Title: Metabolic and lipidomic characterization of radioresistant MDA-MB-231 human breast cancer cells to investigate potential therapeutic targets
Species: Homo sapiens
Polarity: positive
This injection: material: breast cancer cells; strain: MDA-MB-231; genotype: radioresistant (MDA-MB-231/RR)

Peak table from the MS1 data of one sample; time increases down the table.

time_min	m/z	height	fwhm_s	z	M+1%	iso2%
0.50	704.3	3.0e4	2	-	-	-
0.50	687.2	2.2e4	9	-	-	-
0.50	1007.4	1.7e4	1	-	-	-
0.50	703.4	2.3e4	5	-	-	-
0.50	598.9	2.1e4	11	-	-	-
0.50	1040.9	2.1e4	2	-	-	-
0.50	596.5	2.0e4	1	-	-	-
0.50	1051.0	1.9e4	1	-	-	-
0.50	688.6	1.7e4	4	-	-	-
0.50	626.6	3.0e4	8	-	-	-
0.50	735.0	2.1e4	1	-	-	-
0.51	1009.7	3.4e4	2	-	-	-
0.51	641.3	2.9e4	7	-	-	-
0.51	625.4	2.7e4	2	-	-	-
0.51	748.4	2.2e4	9	-	-	-
0.51	669.9	2.1e4	1	-	-	-
0.51	1168.4	2.0e4	6	-	-	-
0.51	921.1	1.7e4	1	-	-	-
0.51	585.1	3.6e4	14	-	-	-
0.51	799.0	2.9e4	9	-	-	-
0.51	746.3	2.3e4	1	-	-	-
0.51	601.0	2.2e4	3	-	-	-
0.51	986.7	2.1e4	1	1	76	-
0.51	773.9	2.0e4	2	-	-	-
0.51	505.6	1.8e4	4	-	-	-
0.51	834.5	2.7e4	6	-	-	-
0.51	595.6	2.6e4	1	-	-	-
0.51	591.7	2.5e4	7	-	-	-
0.51	731.9	2.2e4	2	-	-	-
0.51	537.1	2.1e4	8	-	-	-
0.51	1015.4	1.7e4	5	-	-	-
0.51	536.6	1.7e4	4	-	-	-
0.51	592.3	3.0e4	2	-	-	-
0.51	719.0	2.3e4	4	-	-	-
0.51	590.9	2.1e4	5	-	-	-
0.51	975.8	1.8e4	1	-	-	-
0.51	826.6	1.7e4	4	-	-	-
0.51	783.6	2.2e4	5	-	-	-
0.51	659.1	2.1e4	1	-	-	-
0.52	704.5	2.8e4	8	-	-	-
0.52	797.3	2.8e4	3	-	-	-
0.52	684.9	2.3e4	4	-	-	-
0.52	811.5	2.0e4	4	-	-	-
0.52	1039.9	1.9e4	3	-	-	-
0.52	1019.1	1.7e4	3	-	-	-
0.52	675.8	1.7e4	1	-	-	-
0.52	680.2	1.7e4	2	-	-	-
0.52	594.1	3.6e4	5	-	-	-
0.52	721.3	3.4e4	9	-	-	-
0.52	808.4	2.6e4	3	-	-	-
0.52	825.7	2.4e4	17	-	-	-
0.52	586.1	2.2e4	9	-	-	-
0.52	607.9	2.1e4	1	-	-	-
0.52	850.5	2.1e4	2	-	-	-
0.52	596.2	1.9e4	1	-	-	-
0.52	777.6	1.8e4	3	-	-	-
0.52	817.5	3.3e4	9	-	-	-
0.52	734.6	3.2e4	2	-	-	-
0.52	733.6	3.1e4	2	-	-	-
0.52	720.8	2.6e4	1	-	-	-
0.52	895.3	2.3e4	3	-	-	-
0.52	676.0	2.3e4	8	-	-	-
0.52	822.7	2.1e4	1	-	-	-
0.52	984.5	1.9e4	4	-	-	-
0.52	719.6	1.9e4	5	-	-	-
0.52	780.5	3.0e4	2	-	-	-
0.52	795.6	2.5e4	15	-	-	-
0.52	806.6	2.4e4	5	-	-	-
0.52	677.1	2.4e4	4	-	-	-
0.52	1039.4	2.2e4	1	1	66	-
0.52	707.7	1.8e4	7	1	67	-
0.52	986.9	1.8e4	3	-	-	-
0.52	944.5	1.7e4	1	-	-	-
0.52	592.3	2.8e4	2	-	-	-
0.52	642.1	2.5e4	8	-	-	-
0.52	480.6	2.1e4	5	-	-	-
0.52	629.1	2.1e4	1	-	-	-
0.52	796.1	2.1e4	2	-	-	-
0.52	591.3	2.0e4	2	-	-	-
0.52	1033.3	1.9e4	7	-	-	-
0.52	1130.1	1.8e4	1	-	-	-
0.52	719.3	1.7e4	4	-	-	-
0.52	1044.2	1.7e4	3	1	71	-
0.53	808.5	3.4e4	1	1	62	-
0.53	820.6	3.2e4	1	1	59	-
0.53	835.8	3.1e4	7	-	-	-
0.53	812.9	2.7e4	2	-	-	-
0.53	828.3	2.0e4	3	-	-	-
0.53	1015.0	1.9e4	1	-	-	-
0.53	779.4	1.8e4	3	-	-	-
0.53	671.3	1.7e4	2	-	-	-
0.53	766.4	1.7e4	6	-	-	-
0.53	742.4	1.7e4	2	-	-	-
0.53	576.3	3.1e4	1	-	-	-
0.53	792.3	2.9e4	3	-	-	-
0.53	730.6	1.7e4	2	-	-	-
0.53	605.9	1.7e4	2	-	-	-
0.53	575.2	1.6e4	2	-	-	-
0.53	796.4	2.6e4	8	-	-	-
0.53	627.4	2.5e4	6	-	-	-
